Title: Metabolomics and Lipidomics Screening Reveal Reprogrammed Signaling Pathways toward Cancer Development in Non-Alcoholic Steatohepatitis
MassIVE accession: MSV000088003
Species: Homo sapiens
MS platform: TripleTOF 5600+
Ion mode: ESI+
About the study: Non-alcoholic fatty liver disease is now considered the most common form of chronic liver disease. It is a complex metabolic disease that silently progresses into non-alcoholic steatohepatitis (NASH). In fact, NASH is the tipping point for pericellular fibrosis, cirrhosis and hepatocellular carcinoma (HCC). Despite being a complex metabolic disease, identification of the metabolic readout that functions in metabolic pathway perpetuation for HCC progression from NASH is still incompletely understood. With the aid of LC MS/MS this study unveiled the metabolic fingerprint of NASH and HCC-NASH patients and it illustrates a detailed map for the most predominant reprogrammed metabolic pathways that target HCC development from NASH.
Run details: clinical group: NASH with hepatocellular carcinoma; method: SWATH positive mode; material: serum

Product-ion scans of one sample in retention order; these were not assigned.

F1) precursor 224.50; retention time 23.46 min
Mass	rel_int
218.109	292
207.178	355
205.156	1000
163.148	349
163.107	286
161.135	250
153.132	305
149.130	272
149.094	241
149.024	728
137.134	231
135.114	260
133.104	512
123.116	358
121.095	273
119.084	787
105.065	331
95.085	388
93.068	311
91.054	235
81.067	539
67.053	653

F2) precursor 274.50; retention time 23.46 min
Mass	rel_int
270.279	136
263.237	67
251.200	439
215.174	100
209.145	59
205.083	148
201.046	58
195.137	77
177.123	110
161.130	105
153.125	68
150.022	144
149.022	1000
137.128	65
135.116	121
135.083	64
133.104	63
123.113	69
121.099	91
95.083	155
81.068	162
67.052	119

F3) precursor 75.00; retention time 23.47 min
Mass	rel_int
72.081	186
72.043	44
70.066	97
68.049	21
61.055	61
61.040	91
60.044	1000
59.859	61
59.050	338
58.026	69
57.070	79
55.052	77
53.037	85
51.023	101
50.015	55

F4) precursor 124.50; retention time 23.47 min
Mass	rel_int
122.097	1000
121.091	193
121.026	193
120.080	256
114.092	295
110.062	306
109.076	260
109.009	243
108.082	791
107.075	210
106.064	332
100.076	263
97.067	200
93.058	437
91.051	194
78.036	167
77.038	410
73.067	763
72.084	397
67.044	252
65.039	388
61.037	182

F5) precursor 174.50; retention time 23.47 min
Mass	rel_int
172.110	184
170.095	107
169.082	134
165.099	114
163.045	113
161.130	255
161.072	131
159.156	149
158.154	1000
158.096	178
150.127	235
149.116	108
149.022	117
147.115	107
144.080	106
135.108	318
133.100	238
132.079	136
115.053	158
102.093	202
57.071	129
55.053	142

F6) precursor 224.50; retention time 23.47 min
Mass	rel_int
213.163	443
207.167	583
205.155	580
204.137	578
195.131	355
189.164	417
181.117	618
179.147	406
161.131	387
158.026	577
155.065	378
149.019	1000
145.097	365
141.000	360
137.124	355
123.117	509
121.102	560
119.086	334
95.084	448
81.065	643
79.053	816
67.053	586

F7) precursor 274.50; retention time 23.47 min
Mass	rel_int
271.280	83
270.280	263
263.239	54
252.205	160
251.195	267
245.215	105
163.105	108
157.094	63
150.025	196
149.092	61
149.021	1000
137.130	59
135.118	156
123.115	93
121.100	56
121.031	139
109.096	53
91.054	80
83.082	61
81.066	159
79.052	105
67.053	104

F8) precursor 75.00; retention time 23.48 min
Mass	rel_int
72.082	84
72.041	63
70.061	124
69.044	61
68.051	20
60.043	1000
59.061	106
59.047	104
58.064	75
58.028	112
53.038	162
52.030	123

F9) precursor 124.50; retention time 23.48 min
Mass	rel_int
122.098	781
121.088	366
120.084	309
116.060	290
114.091	246
109.078	562
109.011	563
108.080	1000
107.078	171
106.066	330
103.054	232
100.075	296
93.059	223
80.050	183
79.044	183
77.041	214
73.065	166
72.081	430
67.045	199
65.040	672
60.045	269
59.050	217

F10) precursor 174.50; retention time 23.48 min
Mass	rel_int
172.100	123
170.094	110
161.131	120
159.154	149
158.153	1000
158.096	203
156.077	112
152.142	93
150.131	87
150.036	127
149.024	87
135.105	131
131.069	70
121.087	83
120.043	108
119.089	56
117.054	61
102.088	66
93.059	82
91.053	67
89.054	71
73.062	104

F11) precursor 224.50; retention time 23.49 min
Mass	rel_int
220.181	576
207.173	234
206.160	233
205.156	498
203.141	289
177.126	245
177.051	216
175.153	215
164.148	208
163.113	235
161.131	309
149.022	1000
138.096	191
137.093	333
135.118	261
133.100	282
121.101	291
117.068	219
107.085	402
93.066	295
79.053	180
67.053	267

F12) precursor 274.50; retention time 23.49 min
Mass	rel_int
270.268	146
263.235	273
262.228	72
251.196	729
233.193	239
215.180	98
205.091	128
201.049	63
181.121	105
179.182	89
150.026	124
149.023	1000
135.117	144
133.106	77
121.095	73
119.089	73
109.106	176
97.102	66
95.085	131
93.069	75
81.069	152
67.053	221
